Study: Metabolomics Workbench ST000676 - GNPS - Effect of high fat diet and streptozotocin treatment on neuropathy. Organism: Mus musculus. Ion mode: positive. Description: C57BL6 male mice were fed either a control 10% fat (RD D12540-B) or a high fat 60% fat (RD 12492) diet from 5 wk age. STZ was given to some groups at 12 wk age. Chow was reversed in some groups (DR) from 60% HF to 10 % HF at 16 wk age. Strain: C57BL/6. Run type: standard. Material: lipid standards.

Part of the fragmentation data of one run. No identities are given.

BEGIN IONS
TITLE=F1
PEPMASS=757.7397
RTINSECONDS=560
100.1130 22
337.2413 26
338.2444 19
397.2967 3
398.3015 2
417.3020 2
637.5378 4
679.6069 2
696.5649 3
696.5968 3
697.5842 74
757.7429 100
END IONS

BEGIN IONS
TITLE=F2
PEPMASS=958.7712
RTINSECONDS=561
301.1405 27
680.6179 100
958.7697 28
END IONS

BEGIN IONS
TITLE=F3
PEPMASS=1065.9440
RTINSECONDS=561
149.0242 7
167.0347 2
261.1514 3
279.1565 6
360.3541 3
391.2827 100
408.3133 5
640.6255 75
658.6517 2
675.6633 36
680.6304 2
1065.9330 39
END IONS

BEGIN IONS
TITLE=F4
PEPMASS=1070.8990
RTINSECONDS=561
413.2654 87
680.6184 99
1070.8947 100
END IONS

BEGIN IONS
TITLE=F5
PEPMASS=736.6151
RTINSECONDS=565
179.0004 14
194.9951 3
431.2825 27
433.2606 2
447.2794 5
449.2914 7
579.5414 2
680.6275 2
683.5618 13
685.5468 2
701.5734 89
718.6058 3
719.5807 36
736.6096 100
END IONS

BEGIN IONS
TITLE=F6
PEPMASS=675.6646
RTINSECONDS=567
360.3528 14
640.6279 100
658.6418 3
675.6634 14
END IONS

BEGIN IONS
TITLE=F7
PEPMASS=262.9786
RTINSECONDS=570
82.9983 15
88.1131 3
98.9759 5
101.0031 2
101.0078 3
104.9927 33
121.0234 5
132.1410 10
143.0163 15
143.0373 8
143.0583 7
203.0779 5
203.1122 18
204.9325 9
220.9741 2
246.1655 2
262.9816 100
END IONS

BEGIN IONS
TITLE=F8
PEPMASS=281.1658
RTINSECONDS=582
121.0282 3
122.0320 3
123.0328 3
149.0232 58
150.0263 83
151.0281 100
205.0859 4
206.0880 9
207.0907 20
281.1645 25
END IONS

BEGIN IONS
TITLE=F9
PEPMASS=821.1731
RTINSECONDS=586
221.0455 1
430.2466 1
431.2485 1
473.3281 1
515.7074 3
516.7180 28
517.7205 15
518.7221 2
611.8664 1
612.8820 15
613.8885 7
726.6164 1
743.6069 2
743.6370 1
744.6238 5
761.1133 1
761.4146 1
761.6635 1
762.6242 1
785.6702 2
786.6664 3
803.6723 1
804.6777 3
821.1740 100
END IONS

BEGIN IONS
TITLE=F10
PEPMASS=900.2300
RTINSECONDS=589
594.7583 2
595.7643 9
596.7704 11
597.7792 6
598.7798 1
610.8744 1
611.8779 12
612.8888 3
784.6202 1
900.2241 100
END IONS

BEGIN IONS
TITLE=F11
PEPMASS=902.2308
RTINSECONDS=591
253.3038 1
254.3154 3
596.7806 5
597.7816 22
598.7929 2
612.8857 5
613.8911 18
614.8924 1
614.9164 1
675.7815 1
715.8612 1
738.4363 1
749.8894 1
784.5883 1
784.6171 3
798.4630 2
822.0946 1
824.4750 1
839.4422 1
842.1285 1
842.1776 1
842.3558 2
842.8184 1
844.5806 1
858.4589 1
858.7112 1
866.5530 2
902.2307 100
END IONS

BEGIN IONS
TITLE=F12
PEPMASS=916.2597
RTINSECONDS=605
223.0603 4
267.0001 4
281.0513 10
282.0496 2
297.0805 4
341.0146 8
342.0163 2
355.0673 29
356.0721 9
357.0652 5
371.0991 34
372.1026 11
373.0959 6
429.0880 13
430.0884 5
431.0811 3
445.1192 14
446.1206 8
447.1172 5
503.1083 4
749.4657 2
821.4749 16
839.4848 3
851.5126 3
856.4471 2
881.5485 5
881.5737 4
916.2615 100
END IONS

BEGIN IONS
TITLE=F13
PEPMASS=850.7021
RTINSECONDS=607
281.0527 3
295.0659 7
533.3317 3
547.3459 19
785.6083 11
787.5883 4
799.6281 54
803.6271 3
815.6586 100
817.6429 13
833.6720 25
850.6954 89
END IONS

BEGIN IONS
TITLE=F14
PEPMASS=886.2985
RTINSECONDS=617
580.8249 5
581.8336 46
582.8353 5
612.8833 2
613.8903 26
614.8933 2
886.2919 100
END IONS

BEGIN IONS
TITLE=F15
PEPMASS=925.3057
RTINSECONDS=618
59.0631 4
301.1377 1
647.5534 3
647.5887 1
743.4459 1
776.5978 1
805.5778 1
807.6068 1
818.5095 1
821.4286 2
821.4805 1
846.9527 2
863.5660 1
865.1558 1
865.3469 2
865.4067 1
865.4906 2
865.5614 13
867.5627 1
886.2300 2
887.3963 2
889.3852 1
889.4030 1
890.7289 2
895.1363 2
916.6265 1
922.3766 1
925.3069 100
END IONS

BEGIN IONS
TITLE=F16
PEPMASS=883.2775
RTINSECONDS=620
577.7968 1
577.8151 1
578.8126 14
579.8226 14
580.8274 10
581.8375 3
605.4844 1
610.8694 8
611.8766 7
612.8829 4
613.8861 1
823.5090 1
883.2753 100
END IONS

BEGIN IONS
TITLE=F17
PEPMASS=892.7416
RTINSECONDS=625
323.0962 10
575.3780 23
591.3695 3
593.3914 3
603.4079 2
799.6206 4
815.6381 10
827.6542 87
845.6697 15
857.6993 100
875.7189 28
892.7410 80
END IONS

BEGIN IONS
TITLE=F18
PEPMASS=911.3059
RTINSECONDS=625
605.8356 1
606.8425 12
607.8483 12
608.8553 8
609.8606 4
610.8718 8
611.8759 6
612.8821 4
613.8907 1
818.5143 1
832.5351 1
911.3001 100
END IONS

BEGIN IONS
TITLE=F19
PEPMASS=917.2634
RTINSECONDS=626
611.8764 8
612.8837 100
613.8907 63
614.8927 5
END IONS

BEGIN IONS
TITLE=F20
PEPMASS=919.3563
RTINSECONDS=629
612.8867 9
613.8893 47
614.8929 60
615.9023 13
916.4213 3
919.3509 100
END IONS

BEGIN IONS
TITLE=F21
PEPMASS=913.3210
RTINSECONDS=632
607.8516 6
608.8580 43
609.8652 49
610.8705 43
611.8772 32
612.8839 20
613.8881 10
614.8947 1
910.4028 2
913.3167 100
END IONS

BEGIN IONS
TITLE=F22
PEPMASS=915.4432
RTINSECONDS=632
609.8655 19
610.8708 96
611.8768 100
612.8832 80
613.8901 45
614.8934 8
912.4077 4
END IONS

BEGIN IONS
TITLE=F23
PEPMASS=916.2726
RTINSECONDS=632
610.8721 24
611.8769 100
612.8832 95
613.8895 59
614.8947 12
913.4161 4
END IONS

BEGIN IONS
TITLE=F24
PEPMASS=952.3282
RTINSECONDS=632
59.0632 3
621.3052 2
639.3047 1
640.9366 1
845.5447 11
863.5540 7
875.5954 3
905.6170 3
905.6464 1
935.7605 1
938.2663 1
952.3310 100
END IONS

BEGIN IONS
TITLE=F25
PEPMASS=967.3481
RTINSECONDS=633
69.0477 6
74.0984 1
907.2866 3
907.3394 12
923.2853 8
923.3482 2
967.3521 100
END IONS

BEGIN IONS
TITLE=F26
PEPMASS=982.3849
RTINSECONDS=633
88.1132 8
613.8776 2
922.2672 4
922.2970 12
922.3240 9
922.6857 2
923.2877 20
923.3184 22
923.3668 2
924.3145 43
924.3608 2
924.3757 2
947.7755 3
982.3936 100
END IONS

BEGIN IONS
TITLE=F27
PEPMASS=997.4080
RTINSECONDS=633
97.0780 1
100.1136 3
102.0910 1
102.1299 2
103.0888 1
611.8775 3
611.9062 2
613.8923 1
901.6158 2
912.2610 2
915.2805 6
919.2585 6
919.3019 2
919.3747 2
923.3118 1
924.2834 1
937.6093 9
937.6457 3
997.4013 100
END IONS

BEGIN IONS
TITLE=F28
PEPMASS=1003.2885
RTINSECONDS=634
102.1276 5
632.8690 2
918.2652 2
920.2723 4
921.2924 85
925.3129 2
1003.2916 100
END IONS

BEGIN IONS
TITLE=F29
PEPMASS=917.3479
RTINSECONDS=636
611.8771 7
612.8837 52
613.8909 36
614.8933 4
914.4171 1
917.3414 100
END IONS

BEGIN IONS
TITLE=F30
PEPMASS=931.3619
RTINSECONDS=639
610.8709 5
611.8771 6
612.8849 4
613.8889 1
625.8929 1
626.8997 13
627.9065 12
628.9097 7
629.9169 3
931.3571 100
END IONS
